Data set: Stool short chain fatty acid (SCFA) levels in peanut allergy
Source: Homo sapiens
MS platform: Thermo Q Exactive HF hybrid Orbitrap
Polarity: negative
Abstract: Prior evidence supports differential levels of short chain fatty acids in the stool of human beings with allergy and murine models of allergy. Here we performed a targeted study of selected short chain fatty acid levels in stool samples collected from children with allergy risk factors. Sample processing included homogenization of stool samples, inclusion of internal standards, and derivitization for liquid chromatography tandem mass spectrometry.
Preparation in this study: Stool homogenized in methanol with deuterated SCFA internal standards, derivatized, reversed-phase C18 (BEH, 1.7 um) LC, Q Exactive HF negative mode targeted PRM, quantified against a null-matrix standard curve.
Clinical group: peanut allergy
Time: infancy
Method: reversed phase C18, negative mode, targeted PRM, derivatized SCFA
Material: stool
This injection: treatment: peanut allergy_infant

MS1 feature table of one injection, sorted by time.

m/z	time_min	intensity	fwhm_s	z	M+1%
237.907	4.31	7.5e3	2	-	-
183.913	4.31	7.9e3	7	-	-
189.888	4.31	7.5e3	5	-	-
163.039	4.31	7.4e3	4	-	-
353.857	4.31	1.1e4	6	-	-
298.942	4.31	1.1e4	12	-	-
216.889	4.31	7.0e3	2	-	-
154.898	4.32	1.8e4	24	-	-
345.902	4.32	9.1e3	4	-	-
181.016	4.32	8.7e3	6	-	-
320.904	4.32	2.0e4	51	-	-
316.875	4.32	8.9e3	53	-	-
173.828	4.32	8.4e3	3	-	-
154.014	4.32	7.3e3	3	-	-
182.988	4.32	6.9e3	2	-	-
283.947	4.33	1.4e4	35	-	-
345.864	4.33	1.3e4	34	-	-
172.982	4.33	8.8e3	23	-	-
182.921	4.33	6.1e3	1	-	-
171.831	4.33	1.5e4	3	-	-
250.965	4.33	9.5e3	17	-	-
243.926	4.34	8.5e3	4	-	-
345.894	4.34	7.5e3	3	-	-
177.940	4.34	7.2e3	3	-	-
195.927	4.34	6.4e3	4	-	-
194.936	4.34	1.5e4	36	-	-
322.904	4.34	1.3e4	64	-	-
254.880	4.34	7.9e3	3	-	-
319.888	4.34	6.9e3	3	-	-
235.861	4.35	2.0e4	9	-	-
207.877	4.35	1.3e4	17	-	-
256.895	4.35	1.1e4	47	-	-
411.855	4.35	1.1e4	33	-	-
236.912	4.35	1.0e4	7	-	-
221.842	4.35	8.8e3	2	-	-
326.880	4.35	7.0e3	5	-	-
421.843	4.35	6.4e3	2	-	-
298.105	4.35	1.8e4	4	-	-
159.964	4.35	1.4e4	27	-	-
216.013	4.35	1.1e4	3	-	-
264.914	4.35	8.9e3	2	-	-
186.887	4.35	8.8e3	3	-	-
275.994	4.35	8.1e3	1	-	-
433.837	4.35	7.8e3	4	-	-
218.934	4.35	7.3e3	5	-	-
255.033	4.36	1.0e4	50	-	-
195.924	4.36	7.5e3	3	-	-
179.980	4.36	8.0e3	2	-	-
168.948	4.36	7.6e3	1	-	-
182.921	4.36	7.3e3	2	-	-
346.867	4.36	7.2e3	1	-	-
300.919	4.36	7.1e3	2	-	-
268.921	4.36	6.9e3	5	-	-
174.998	4.36	1.2e4	4	-	-
393.850	4.36	1.1e4	7	-	-
223.918	4.36	9.8e3	26	-	-
215.092	4.36	9.7e3	3	-	-
482.812	4.36	8.5e3	7	-	-
199.097	4.36	8.1e3	2	-	-
388.891	4.37	1.8e4	52	-	-
191.931	4.37	1.4e4	10	-	-
150.946	4.37	1.2e4	63	-	-
296.890	4.37	9.8e3	16	-	-
198.046	4.37	6.8e3	3	-	-
187.061	4.37	6.4e3	3	-	-
171.027	4.37	1.4e4	65	-	-
200.940	4.37	1.1e4	47	-	-
224.999	4.38	2.9e4	62	-	-
362.903	4.38	1.1e4	8	-	-
192.890	4.38	1.0e4	8	-	-
292.870	4.38	9.1e3	16	-	-
369.922	4.38	7.8e3	14	-	-
367.907	4.38	7.2e3	3	-	-
244.960	4.39	1.2e4	88	-	-
264.929	4.39	1.0e4	53	-	-
180.912	4.39	8.7e3	14	-	-
162.912	4.39	7.5e3	4	-	-
267.924	4.39	7.0e3	2	-	-
355.855	4.39	1.2e4	31	-	-
290.874	4.39	8.8e3	6	-	-
216.889	4.39	8.1e3	11	-	-
224.883	4.39	6.6e3	3	-	-
396.882	4.40	1.3e4	32	-	-
154.014	4.40	7.0e3	6	-	-
275.994	4.40	7.0e3	2	-	-
235.992	4.40	1.3e4	2	-	-
156.987	4.40	1.1e4	11	-	-
244.985	4.40	7.9e3	2	-	-
298.944	4.41	9.8e3	11	-	-
274.960	4.41	7.9e3	5	-	-
185.043	4.41	1.6e4	39	-	-
249.905	4.41	1.0e4	49	-	-
210.937	4.41	8.3e3	5	-	-
174.914	4.41	1.5e4	7	-	-
222.886	4.41	1.2e4	56	-	-
207.976	4.41	1.0e4	5	-	-
160.914	4.41	9.0e3	4	-	-
369.844	4.41	8.6e3	7	-	-
283.929	4.42	1.2e4	26	-	-
238.871	4.42	8.1e3	3	-	-
201.076	4.42	6.9e3	2	-	-
301.934	4.42	1.9e4	25	-	-
173.828	4.42	9.0e3	4	-	-
214.892	4.42	8.9e3	4	-	-
215.905	4.42	8.3e3	3	-	-
226.900	4.43	1.1e4	22	-	-
221.842	4.43	1.1e4	6	-	-
186.887	4.43	8.3e3	12	-	-
168.835	4.44	1.6e4	6	-	-
172.829	4.44	1.2e4	8	-	-
238.890	4.44	1.1e4	39	-	-
171.831	4.44	2.1e4	7	-	-
235.990	4.44	1.9e4	5	-	-
187.014	4.44	1.6e4	39	-	-
345.902	4.44	1.1e4	14	-	-
353.857	4.44	9.6e3	14	-	-
298.940	4.44	9.4e3	2	-	-
172.867	4.44	9.0e3	10	-	-
164.835	4.44	8.6e3	5	-	-
276.922	4.44	8.2e3	1	-	-
220.924	4.44	8.2e3	8	-	-
268.921	4.44	6.5e3	2	-	-
170.832	4.44	2.5e4	7	-	-
174.001	4.44	1.3e4	29	-	-
206.840	4.44	1.3e4	14	-	-
180.930	4.44	1.2e4	9	-	-
160.913	4.44	1.1e4	10	-	-
163.039	4.44	8.7e3	7	-	-
325.907	4.44	8.4e3	6	-	-
186.939	4.44	7.7e3	4	-	-
218.934	4.44	7.4e3	8	-	-
243.956	4.44	7.3e3	3	-	-
321.912	4.44	7.1e3	8	-	-
175.060	4.44	5.9e3	4	-	-
259.816	4.45	2.1e4	13	-	-
190.014	4.45	2.0e4	4	-	-
208.837	4.45	1.2e4	17	-	-
200.986	4.45	9.6e3	46	-	-
179.980	4.45	9.4e3	5	-	-
324.943	4.45	8.0e3	6	-	-
168.948	4.45	7.7e3	3	-	-
267.924	4.45	7.2e3	2	-	-
198.046	4.45	8.2e3	3	-	-
216.870	4.45	7.8e3	10	-	-
250.916	4.46	8.9e3	13	-	-
224.883	4.46	8.7e3	5	-	-
182.921	4.46	7.7e3	4	-	-
354.896	4.46	6.9e3	2	-	-
265.031	4.46	2.1e4	50	-	-
364.127	4.46	1.4e4	4	-	-
204.966	4.46	1.0e4	26	-	-
286.912	4.47	1.1e4	35	-	-
207.051	4.47	9.7e3	4	-	-
155.045	4.47	6.3e3	2	-	-
286.970	4.48	1.4e4	56	-	-
319.984	4.48	1.3e4	39	-	-
367.907	4.48	8.7e3	9	-	-
185.915	4.48	6.5e3	1	-	-
429.860	4.49	1.7e4	46	-	-
191.931	4.49	9.0e3	4	-	-
180.929	4.49	8.9e3	3	-	-
234.934	4.49	7.5e3	6	-	-
189.888	4.49	7.2e3	5	-	-
438.874	4.49	6.6e3	6	-	-
179.034	4.49	6.3e3	2	-	-
235.962	4.49	9.5e3	9	-	-
176.900	4.49	8.7e3	2	-	-
292.870	4.49	8.3e3	6	-	-
226.069	4.49	7.5e3	2	-	-
423.843	4.49	6.7e3	2	-	-
235.861	4.50	1.9e4	3	-	-
174.914	4.50	1.5e4	5	-	-
426.807	4.50	7.9e3	6	-	-
162.912	4.50	7.9e3	3	-	-
436.877	4.50	7.7e3	7	-	-
158.014	4.50	7.2e3	5	-	-
175.116	4.50	1.1e4	4	-	-
290.874	4.50	9.6e3	6	-	-
492.806	4.50	9.1e3	4	-	-
386.862	4.50	7.9e3	4	-	-
332.932	4.50	7.7e3	8	-	-
276.922	4.50	7.2e3	4	-	-
363.093	4.50	7.1e3	2	-	-
244.948	4.50	1.1e4	51	-	-
160.914	4.50	1.1e4	13	-	-
172.929	4.50	8.6e3	8	-	-
236.912	4.51	9.2e3	8	-	-
198.885	4.51	1.1e4	4	-	-
320.100	4.51	1.1e4	4	-	-
421.185	4.51	9.8e3	2	-	-
166.926	4.51	7.8e3	3	-	-
228.994	4.51	6.6e3	4	-	-
289.024	4.52	1.0e4	3	-	-
298.943	4.52	9.0e3	2	-	-
191.931	4.52	8.8e3	1	-	-
246.923	4.52	8.6e3	1	-	-
183.912	4.52	8.0e3	6	-	-
236.759	4.52	7.6e3	5	-	-
161.849	4.52	6.5e3	2	-	-
180.923	4.52	1.4e4	15	-	-
275.994	4.52	8.5e3	5	-	-
272.880	4.52	7.3e3	6	-	-
319.888	4.52	7.1e3	7	-	-
259.014	4.53	1.2e4	37	-	-
292.987	4.53	1.2e4	38	-	-
175.060	4.53	7.4e3	2	-	-
307.105	4.53	6.6e3	1	-	-
405.877	4.53	8.8e3	15	-	-
180.930	4.53	8.4e3	2	-	-
482.812	4.53	7.4e3	4	-	-
266.090	4.54	2.9e4	4	-	-
235.862	4.54	1.7e4	2	-	-
283.086	4.54	7.3e3	2	-	-
259.909	4.54	6.7e3	4	-	-
326.100	4.55	1.1e4	3	-	-
283.954	4.55	8.2e3	3	-	-
198.046	4.55	6.4e3	4	-	-
154.995	4.56	2.2e4	43	-	-
226.900	4.56	1.0e4	18	-	-
191.930	4.56	9.1e3	3	-	-
179.980	4.56	7.9e3	3	-	-
314.851	4.56	7.6e3	3	-	-
354.896	4.56	6.7e3	4	-	-
190.014	4.56	6.5e3	2	-	-
154.014	4.56	6.4e3	5	-	-
235.992	4.57	1.7e4	3	-	-
165.055	4.57	1.0e4	27	-	-
180.929	4.57	1.0e4	4	-	-
156.987	4.57	8.6e3	4	-	-
155.045	4.57	6.5e3	5	-	-
216.870	4.57	6.3e3	2	-	-
171.831	4.57	1.4e4	11	-	-
207.976	4.57	9.8e3	73	-	-
438.874	4.57	7.1e3	3	-	-
227.912	4.57	5.9e3	5	-	-
183.027	4.58	2.1e4	56	-	-
207.051	4.58	8.8e3	6	-	-
192.890	4.58	8.2e3	8	-	-
247.962	4.58	5.8e3	2	-	-
293.061	4.58	1.4e4	3	-	-
168.948	4.58	9.6e3	2	-	-
325.907	4.58	7.5e3	13	-	-
218.934	4.58	7.4e3	3	-	-
164.046	4.58	6.1e3	2	-	-
164.034	4.59	9.4e3	11	-	-
276.922	4.59	7.1e3	2	-	-
200.919	4.59	6.5e3	12	-	-
191.107	4.59	5.4e3	3	-	-
235.861	4.59	1.8e4	4	-	-
174.914	4.59	1.5e4	5	-	-
298.943	4.59	1.1e4	8	-	-
173.118	4.59	7.4e3	13	-	-
391.888	4.59	7.2e3	5	-	-
240.903	4.59	7.2e3	4	-	-
191.930	4.60	9.5e3	4	-	-
171.940	4.60	7.1e3	8	-	-
244.985	4.60	8.4e3	19	-	-
393.850	4.60	6.6e3	3	-	-
289.890	4.60	6.4e3	5	-	-
159.886	4.60	5.6e3	2	-	-
321.912	4.60	5.6e3	2	-	-
218.982	4.60	2.7e4	62	-	-
159.085	4.60	1.0e4	6	-	-
198.885	4.60	9.3e3	4	-	-
201.932	4.60	8.3e3	7	-	-
161.849	4.60	6.8e3	1	-	-
208.973	4.60	6.2e3	3	-	-
186.912	4.60	6.1e3	2	-	-
290.874	4.61	9.6e3	5	-	-
362.903	4.61	8.3e3	5	-	-
259.909	4.61	7.2e3	7	-	-
220.924	4.61	7.1e3	5	-	-
267.924	4.61	6.4e3	2	-	-
266.910	4.61	6.3e3	2	-	-
400.909	4.61	5.8e3	2	-	-
365.889	4.61	1.1e4	11	-	-
200.129	4.61	9.3e3	23	-	-
180.912	4.61	8.9e3	36	-	-
282.936	4.61	8.8e3	6	-	-
239.896	4.61	8.3e3	25	-	-
211.097	4.61	7.4e3	3	-	-
373.905	4.61	7.2e3	9	-	-
288.953	4.61	6.3e3	2	-	-
190.014	4.62	1.3e4	2	-	-
384.894	4.62	6.5e3	4	-	-
310.116	4.62	2.7e4	4	-	-
166.907	4.62	5.9e3	2	-	-
180.929	4.63	9.7e3	2	-	-
173.828	4.63	7.4e3	3	-	-
208.983	4.63	7.3e3	9	-	-
194.927	4.63	7.2e3	11	-	-
292.870	4.63	6.9e3	2	-	-
246.923	4.63	6.8e3	5	-	-
266.873	4.63	5.6e3	2	-	-
189.888	4.63	7.3e3	6	-	-
250.916	4.63	7.1e3	6	-	-
433.837	4.63	6.8e3	2	-	-
228.994	4.63	6.5e3	1	-	-
411.116	4.63	6.3e3	2	-	-
237.924	4.64	9.8e3	24	-	-
348.859	4.64	7.0e3	1	-	-
208.837	4.64	8.4e3	3	-	-
355.894	4.64	8.1e3	36	-	-
216.889	4.64	7.2e3	5	-	-
195.907	4.64	7.0e3	2	-	-
386.862	4.64	6.1e3	2	-	-
176.900	4.64	6.1e3	1	-	-
314.851	4.64	5.9e3	5	-	-
235.990	4.64	1.8e4	5	-	-
237.897	4.64	1.3e4	22	-	-
186.113	4.64	9.7e3	30	-	-
168.948	4.64	9.2e3	4	-	-
416.847	4.64	7.6e3	7	-	-
210.983	4.65	9.9e3	52	-	-
180.929	4.65	9.9e3	5	-	-
237.907	4.65	7.1e3	4	-	-
354.896	4.65	6.9e3	2	-	-
164.835	4.65	6.2e3	2	-	-
214.892	4.65	5.5e3	2	-	-
210.937	4.65	7.6e3	20	-	-
329.839	4.65	7.5e3	2	-	-
317.892	4.65	5.9e3	2	-	-
187.061	4.66	7.4e3	9	-	-
320.871	4.66	6.6e3	7	-	-
332.932	4.66	6.3e3	4	-	-
156.987	4.66	8.2e3	6	-	-
356.924	4.66	6.7e3	4	-	-
206.840	4.66	6.1e3	2	-	-
191.931	4.67	6.7e3	2	-	-
199.097	4.67	6.5e3	6	-	-
235.861	4.67	1.7e4	7	-	-
174.914	4.67	1.5e4	6	-	-
353.856	4.67	7.7e3	4	-	-
345.902	4.67	7.7e3	18	-	-
211.097	4.67	7.5e3	8	-	-
256.921	4.67	7.2e3	5	-	-
306.859	4.67	6.2e3	1	-	-
166.907	4.67	5.7e3	1	-	-
168.947	4.68	7.6e3	2	-	-
255.951	4.68	5.6e3	2	-	-
367.907	4.68	5.4e3	1	-	-
172.929	4.68	7.1e3	4	-	-
229.937	4.68	6.3e3	3	-	-
154.014	4.68	5.8e3	2	-	-
433.837	4.68	6.4e3	2	-	-
168.947	4.69	6.9e3	4	-	-
423.843	4.69	6.1e3	3	-	-
180.923	4.69	1.6e4	16	-	-
201.932	4.69	7.3e3	10	-	-
221.842	4.69	5.5e3	2	-	-
196.943	4.70	1.4e4	50	-	-
242.875	4.70	6.0e3	2	-	-
236.936	4.70	5.5e3	1	-	-
171.831	4.70	1.1e4	4	-	-
234.934	4.70	8.2e3	13	-	-
193.926	4.70	7.3e3	6	-	-
254.906	4.70	6.7e3	2	-	-
180.930	4.71	1.0e4	3	-	-
160.914	4.71	9.8e3	17	-	-
400.910	4.71	8.7e3	2	-	-
284.925	4.71	7.1e3	10	-	-
284.886	4.71	6.8e3	1	-	-
226.897	4.71	6.5e3	4	-	-
369.922	4.71	6.1e3	7	-	-
218.934	4.71	8.6e3	17	-	-
250.916	4.71	7.3e3	29	-	-
267.924	4.71	6.9e3	16	-	-
163.039	4.71	6.4e3	4	-	-
282.880	4.71	6.3e3	3	-	-
445.007	4.72	1.3e4	3	-	-
416.132	4.72	1.2e4	4	-	-
432.981	4.72	9.9e3	2	-	-
168.948	4.72	9.1e3	7	-	-
162.982	4.72	5.5e3	2	-	-
395.909	4.72	1.0e4	35	-	-
430.984	4.72	7.2e3	2	-	-
264.909	4.72	7.0e3	7	-	-
268.921	4.72	6.7e3	30	-	-
231.871	4.73	6.8e3	10	-	-
154.014	4.73	6.6e3	4	-	-
202.918	4.73	6.4e3	3	-	-
158.014	4.73	6.3e3	4	-	-
298.887	4.73	6.3e3	4	-	-
348.859	4.73	6.2e3	5	-	-
245.103	4.73	6.2e3	3	-	-
207.051	4.73	6.1e3	4	-	-
198.885	4.74	1.1e4	5	-	-
187.061	4.74	6.2e3	6	-	-
214.033	4.74	6.1e3	1	-	-
172.929	4.74	8.6e3	25	-	-
216.889	4.74	7.2e3	4	-	-
168.919	4.75	7.4e3	4	-	-
162.912	4.75	6.5e3	9	-	-
171.019	4.75	1.6e4	21	-	-
153.932	4.75	8.0e3	14	-	-
195.907	4.75	6.1e3	8	-	-
199.097	4.75	5.6e3	6	-	-
290.903	4.76	9.3e3	47	-	-
317.892	4.76	7.2e3	4	-	-
319.889	4.76	6.4e3	4	-	-
